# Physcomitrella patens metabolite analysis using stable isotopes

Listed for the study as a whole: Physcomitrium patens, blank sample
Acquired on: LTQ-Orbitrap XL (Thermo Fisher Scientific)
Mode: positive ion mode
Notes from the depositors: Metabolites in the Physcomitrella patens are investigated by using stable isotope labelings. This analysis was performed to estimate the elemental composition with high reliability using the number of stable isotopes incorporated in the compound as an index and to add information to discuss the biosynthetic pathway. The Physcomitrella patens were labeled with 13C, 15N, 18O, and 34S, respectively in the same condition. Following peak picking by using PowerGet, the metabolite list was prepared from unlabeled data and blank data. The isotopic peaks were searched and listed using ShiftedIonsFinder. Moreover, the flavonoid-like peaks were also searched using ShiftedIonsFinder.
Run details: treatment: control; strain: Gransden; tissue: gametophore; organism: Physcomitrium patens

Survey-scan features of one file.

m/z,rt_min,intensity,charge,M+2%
188.628,16.33,1.4e5,-,-
188.643,16.33,1.3e5,-,-
180.152,16.35,7.2e5,2,-
180.149,16.35,5.8e5,2,-
180.136,16.35,5.7e5,2,-
362.194,16.35,4.6e5,2,-
163.133,16.35,2.6e5,-,-
390.133,16.35,2.0e5,1,-
359.303,16.35,1.8e5,-,-
359.264,16.35,1.6e5,-,-
359.295,16.35,1.5e5,-,-
359.260,16.35,1.5e5,-,-
723.381,16.38,4.1e5,1,-
711.418,16.38,3.9e5,1,-
432.218,16.38,1.3e5,-,-
417.734,16.41,3.3e5,2,-
348.101,16.41,2.3e5,-,-
725.397,16.43,2.8e5,1,-
234.097,16.43,1.4e5,-,-
335.134,16.46,5.2e5,1,-
370.171,16.49,4.9e5,1,-
133.086,16.49,1.5e5,-,-
522.182,16.52,2.9e5,1,-
284.207,16.52,1.5e5,-,-
493.214,16.55,4.5e5,1,3
382.134,16.55,4.1e5,1,-
521.246,16.55,3.6e5,1,-
365.108,16.55,2.7e5,1,-
270.145,16.55,1.4e5,-,-
377.641,16.57,7.6e5,1,-
396.176,16.57,1.6e5,-,-
341.087,16.57,1.3e5,-,-
249.061,16.60,2.7e5,1,-
392.149,16.60,2.0e5,-,-
512.180,16.60,1.7e5,1,-
317.123,16.60,1.5e5,1,-
395.674,16.60,1.4e5,-,-
223.660,16.63,1.8e5,2,-
339.201,16.63,1.7e5,1,-
207.647,16.63,1.5e5,2,-
350.135,16.66,6.7e5,1,-
163.096,16.69,8.0e5,-,-
954.368,16.69,6.9e5,1,13
361.113,16.69,2.5e5,1,-
702.282,16.69,1.8e5,-,-
312.165,16.69,1.6e5,-,-
683.423,16.69,1.6e5,1,-
229.155,16.69,1.3e5,1,-
376.124,16.72,5.5e5,1,-
477.687,16.72,4.6e5,2,-
383.155,16.72,4.4e5,1,-
388.117,16.72,2.0e5,1,-
409.218,16.72,1.6e5,1,-
212.141,16.75,2.7e5,2,-
317.207,16.75,1.9e5,1,-
700.266,16.75,1.5e5,-,-
666.318,16.78,5.0e5,1,6
117.091,16.78,3.0e5,1,-
370.207,16.78,2.0e5,1,-
210.551,16.78,1.6e5,2,-
649.292,16.78,1.5e5,1,-
691.266,16.78,1.4e5,1,-
414.161,16.81,2.4e5,1,-
708.292,16.81,2.3e5,1,-
396.187,16.81,2.1e5,1,-
454.156,16.81,2.0e5,1,-
445.128,16.81,1.9e5,1,-
288.192,16.84,6.7e5,1,-
378.202,16.84,4.3e5,1,-
173.136,16.84,3.8e5,2,-
779.258,16.84,2.2e5,1,-
281.099,16.84,1.9e5,-,-
345.265,16.84,1.6e5,1,-
260.161,16.84,1.5e5,-,-
231.170,16.87,3.3e5,1,-
379.124,16.87,1.7e5,1,-
335.127,16.87,1.5e5,-,-
253.118,16.87,1.4e5,-,-
243.686,16.90,7.9e5,2,-
733.240,16.90,1.7e5,1,-
486.365,16.90,1.7e5,1,-
331.102,16.90,1.6e5,1,-
750.267,16.90,1.3e5,1,-
274.176,16.93,3.8e5,1,-
585.287,16.93,2.5e5,1,-
262.142,16.93,1.5e5,-,-
657.272,16.93,1.4e5,1,-
448.194,16.96,7.6e5,1,-
705.271,16.96,6.6e5,1,6
521.282,16.96,3.8e5,1,-
132.102,16.96,2.1e5,-,-
379.639,16.96,1.3e5,2,-
555.276,16.99,3.4e5,1,-
261.138,16.99,2.9e5,-,-
671.324,16.99,2.9e5,1,-
757.369,16.99,1.6e5,1,-
197.128,17.02,2.7e5,-,-
309.097,17.04,3.8e5,1,-
223.660,17.04,3.1e5,2,-
133.086,17.04,2.3e5,-,-
462.161,17.04,2.2e5,1,-
312.165,17.04,2.1e5,-,-
418.080,17.07,8.6e5,1,-
351.191,17.07,3.1e5,2,-
326.069,17.07,2.1e5,1,-
787.229,17.07,2.1e5,1,-
334.217,17.07,1.6e5,-,-
180.643,17.07,1.3e5,2,-
409.215,17.09,3.5e5,2,-
349.113,17.11,8.9e5,1,-
340.217,17.11,3.0e5,2,-
163.039,17.11,2.7e5,-,-
231.050,17.11,2.5e5,-,-
443.027,17.11,1.4e5,-,-
324.165,17.11,1.4e5,-,-
553.268,17.11,1.3e5,-,-
307.139,17.11,1.3e5,-,-
579.176,17.14,1.9e5,1,-
377.641,17.14,1.3e5,-,-
187.139,17.17,4.0e5,-,-
173.136,17.17,1.9e5,-,-
261.108,17.17,1.7e5,-,-
685.198,17.17,1.7e5,-,-
541.258,17.17,1.5e5,-,-
1027.293,17.17,1.4e5,1,-
187.161,17.19,6.0e5,2,-
163.039,17.19,3.4e5,-,-
373.317,17.19,3.1e5,-,-
187.124,17.19,2.8e5,3,-
373.271,17.19,2.8e5,-,-
223.108,17.19,2.7e5,-,-
187.182,17.19,2.5e5,-,-
187.120,17.19,2.5e5,3,-
681.407,17.19,2.2e5,1,-
198.210,17.19,2.0e5,-,-
871.844,17.19,2.0e5,-,-
187.114,17.19,1.9e5,-,-
187.449,17.19,1.6e5,-,-
578.814,17.19,1.4e5,-,-
244.145,17.22,8.0e5,1,-
300.207,17.22,3.7e5,1,-
170.661,17.22,3.3e5,-,-
421.262,17.22,2.9e5,2,-
286.228,17.22,2.5e5,-,-
317.202,17.22,2.3e5,2,-
341.207,17.22,2.2e5,-,-
216.150,17.22,2.1e5,-,-
315.226,17.22,2.1e5,-,-
188.107,17.22,1.9e5,-,-
349.223,17.22,1.8e5,-,-
374.306,17.22,1.8e5,-,-
187.642,17.22,1.7e5,-,-
363.220,17.22,1.4e5,-,-
188.152,17.25,7.6e5,2,-
187.137,17.25,6.0e5,2,-
187.165,17.25,5.4e5,2,-
187.175,17.25,5.2e5,2,-
187.127,17.25,5.2e5,3,-
247.165,17.25,5.1e5,-,-
187.170,17.25,4.8e5,2,-
187.132,17.25,3.9e5,3,-
187.178,17.25,3.5e5,2,-
187.172,17.25,3.4e5,2,-
187.168,17.25,3.1e5,2,-
373.312,17.25,3.1e5,-,-
187.125,17.25,2.9e5,3,-
120.081,17.25,2.8e5,-,-
187.189,17.25,2.6e5,-,-
350.135,17.25,2.5e5,-,-
187.118,17.25,2.4e5,2,-
373.275,17.25,2.3e5,-,-
187.122,17.25,2.3e5,3,-
187.184,17.25,2.2e5,2,-
187.135,17.25,2.1e5,3,-
187.180,17.25,2.0e5,2,-
373.321,17.25,1.8e5,-,-
187.106,17.25,1.6e5,3,-
187.198,17.25,1.6e5,-,-
786.266,17.25,1.6e5,-,-
188.609,17.25,1.6e5,-,-
187.629,17.25,1.3e5,-,-
578.451,17.25,1.3e5,-,-
392.743,17.27,6.7e5,-,-
187.167,17.27,4.4e5,2,-
373.284,17.27,4.2e5,-,-
187.116,17.27,3.0e5,2,-
220.118,17.27,2.4e5,-,-
187.173,17.27,2.2e5,2,-
187.186,17.27,2.1e5,2,-
187.191,17.27,1.8e5,-,-
187.110,17.27,1.7e5,-,-
198.207,17.27,1.3e5,-,-
935.335,17.30,3.5e5,-,-
952.362,17.30,1.8e5,-,-
522.091,17.30,1.6e5,-,-
895.377,17.30,1.4e5,1,-
485.198,17.30,1.4e5,-,-
428.213,17.32,7.4e5,1,-
878.350,17.32,4.8e5,1,-
783.475,17.35,8.8e5,1,10
393.175,17.35,8.8e5,1,-
223.660,17.35,3.3e5,2,-
415.713,17.35,1.3e5,-,-
395.674,17.38,3.1e5,2,-
313.103,17.38,2.8e5,-,-
409.273,17.38,2.2e5,1,26
821.365,17.38,1.7e5,1,-
267.134,17.38,1.6e5,-,-
704.279,17.38,1.3e5,-,-
672.261,17.40,7.6e5,1,8
309.181,17.40,2.7e5,-,-
604.144,17.40,2.1e5,-,-
575.151,17.43,5.6e5,1,-
373.307,17.43,5.0e5,1,-
386.647,17.43,2.7e5,-,-
237.123,17.43,2.1e5,-,-
576.197,17.43,1.7e5,-,-
187.657,17.45,5.3e5,1,-
187.164,17.45,3.2e5,2,-
198.212,17.45,2.2e5,-,-
174.091,17.45,2.1e5,-,-
728.308,17.45,2.0e5,-,-
132.102,17.45,1.7e5,-,-
373.321,17.45,1.5e5,-,-
187.662,17.45,1.4e5,-,-
289.197,17.48,8.6e5,2,-
521.282,17.48,7.7e5,1,-
373.305,17.48,6.9e5,1,-
187.171,17.48,4.6e5,-,-
187.132,17.48,4.5e5,-,-
187.166,17.48,4.3e5,2,-
187.138,17.48,4.0e5,2,-
187.172,17.48,3.4e5,-,-
633.433,17.48,3.0e5,-,-
187.128,17.48,2.6e5,-,-
187.175,17.48,2.5e5,-,-
188.632,17.48,2.3e5,-,-
188.628,17.48,2.3e5,-,-
573.240,17.48,2.2e5,-,-
188.620,17.48,2.1e5,-,-
188.640,17.48,2.1e5,-,-
188.624,17.48,2.0e5,-,-
578.615,17.48,2.0e5,-,-
188.636,17.48,2.0e5,-,-
188.616,17.48,1.9e5,-,-
188.649,17.48,1.7e5,-,-
188.644,17.48,1.7e5,-,-
188.613,17.48,1.7e5,-,-
373.350,17.48,1.5e5,-,-
188.607,17.48,1.5e5,-,-
373.255,17.48,1.4e5,-,-
578.659,17.48,1.4e5,-,-
188.603,17.48,1.3e5,-,-
567.276,17.48,1.3e5,-,-
373.259,17.48,1.3e5,-,-
578.718,17.48,1.3e5,-,-
373.336,17.48,1.3e5,-,-
511.229,17.50,7.0e5,1,-
465.235,17.50,4.7e5,1,-
146.060,17.50,4.5e5,-,-
611.266,17.50,3.9e5,1,18
662.219,17.50,3.0e5,1,-
286.228,17.50,2.6e5,-,-
702.262,17.50,1.5e5,-,-
578.640,17.50,1.4e5,-,-
517.193,17.52,7.7e5,1,-
314.213,17.52,3.2e5,-,-
159.092,17.52,2.5e5,-,-
200.151,17.52,2.1e5,-,-
723.418,17.52,2.0e5,1,-
187.181,17.52,1.6e5,-,-
652.846,17.52,1.5e5,2,-
144.081,17.52,1.4e5,-,-
578.552,17.52,1.3e5,-,-
373.318,17.52,1.3e5,-,-
585.229,17.55,4.7e5,1,-
205.107,17.55,4.0e5,-,-
362.212,17.55,3.9e5,2,-
205.106,17.55,3.7e5,3,-
681.323,17.55,2.5e5,1,-
205.074,17.55,2.4e5,-,-
567.255,17.55,1.9e5,-,-
607.177,17.55,1.7e5,-,-
188.074,17.55,1.4e5,-,-
583.214,17.57,1.5e5,-,-
735.225,17.60,6.0e5,1,10
557.234,17.60,2.2e5,1,-
171.065,17.60,2.0e5,-,-
600.215,17.60,1.6e5,-,-
368.155,17.60,1.6e5,-,-
295.129,17.62,3.6e5,1,-
316.223,17.62,1.6e5,-,-
742.276,17.65,2.2e5,1,-
428.302,17.68,2.5e5,1,-
558.277,17.68,1.9e5,1,-
398.292,17.70,8.4e5,1,-
135.102,17.70,6.6e5,1,-
178.134,17.70,5.6e5,1,-
231.170,17.73,7.3e5,1,-
222.652,17.73,2.4e5,2,-
393.636,17.73,2.1e5,2,-
567.176,17.73,1.6e5,1,-
180.159,17.73,1.5e5,-,-
411.222,17.73,1.4e5,-,-
248.113,17.76,2.2e5,-,-
163.133,17.76,1.3e5,-,-
386.647,17.79,6.7e5,2,-
348.111,17.79,2.5e5,1,-
367.160,17.79,1.9e5,-,-
422.138,17.79,1.5e5,1,-
390.140,17.85,2.5e5,-,-
349.646,17.85,2.3e5,-,-
436.145,17.85,2.0e5,-,-
419.119,17.85,1.9e5,1,-
488.189,17.85,1.6e5,1,-
223.660,17.88,6.6e5,2,-
163.039,17.91,8.0e5,-,-
395.674,17.91,3.0e5,-,-
649.224,17.91,2.5e5,1,-
480.161,17.91,2.0e5,1,-
395.146,17.91,1.4e5,-,-
499.054,17.94,1.8e5,1,-
476.122,17.94,1.5e5,1,-
234.097,17.98,1.3e5,-,-
906.288,18.01,3.4e5,1,15
390.212,18.01,2.2e5,1,-
165.055,18.01,1.5e5,-,-
490.192,18.01,1.3e5,1,-
265.112,18.04,6.3e5,1,-
992.288,18.04,2.4e5,1,18
889.261,18.04,1.8e5,1,15
396.176,18.04,1.3e5,-,-
531.135,18.07,6.1e5,1,4
450.124,18.11,5.0e5,1,-
214.655,18.11,4.8e5,2,-
433.098,18.11,4.7e5,1,-
581.304,18.11,2.6e5,-,-
396.863,18.11,2.2e5,3,-
516.198,18.11,2.0e5,1,-
397.077,18.11,1.3e5,1,-
348.129,18.11,1.3e5,1,-
395.097,18.14,3.3e5,1,-
464.166,18.14,2.9e5,1,-
362.145,18.14,2.7e5,1,-
557.293,18.14,2.6e5,1,-
151.039,18.14,1.9e5,-,-
377.087,18.14,1.7e5,1,-
539.283,18.14,1.5e5,-,-
195.065,18.14,1.5e5,-,-
377.641,18.17,4.3e5,2,-
394.644,18.17,3.5e5,-,-
495.114,18.17,2.9e5,-,-
458.192,18.17,1.9e5,1,-
249.061,18.17,1.7e5,1,-
754.275,18.17,1.6e5,1,-
494.177,18.17,1.4e5,1,-
387.092,18.20,7.0e5,1,-
404.119,18.20,2.3e5,1,-
231.050,18.20,1.9e5,-,-
223.660,18.20,1.7e5,-,-
351.071,18.20,1.3e5,1,-
367.160,18.23,7.4e5,1,-
349.149,18.23,7.0e5,1,-
384.187,18.23,2.9e5,1,-
400.154,18.23,1.5e5,1,-
398.166,18.23,1.3e5,-,-
181.050,18.26,6.5e5,1,-
343.102,18.26,3.2e5,1,-
325.092,18.26,2.1e5,1,-
702.224,18.26,1.7e5,1,-
363.129,18.26,1.4e5,1,-
265.155,18.29,3.7e5,1,-
637.224,18.32,3.5e5,1,-
376.223,18.32,3.3e5,1,-
408.177,18.32,2.6e5,1,-
381.139,18.32,1.3e5,1,-
204.144,18.35,6.7e5,2,-
565.196,18.35,2.6e5,1,-
290.160,18.35,2.1e5,-,-
739.256,18.35,1.6e5,1,-
371.641,18.37,6.4e5,2,-
188.141,18.37,2.4e5,-,-
251.096,18.37,2.2e5,-,-
227.086,18.37,1.9e5,-,-
276.194,18.37,1.5e5,-,-
557.694,18.37,1.5e5,2,-
746.335,18.37,1.4e5,-,-
697.245,18.37,1.3e5,1,-
705.308,18.40,7.0e5,1,8
471.244,18.40,5.5e5,1,-
309.191,18.40,5.0e5,1,-
488.270,18.40,3.9e5,1,-
362.207,18.40,3.9e5,1,-
765.365,18.40,2.6e5,1,-
344.228,18.40,1.7e5,-,-
147.138,18.40,1.5e5,-,-
248.149,18.42,2.7e5,-,-
225.149,18.42,2.5e5,1,-
385.113,18.45,3.4e5,1,-
300.199,18.45,2.0e5,2,-
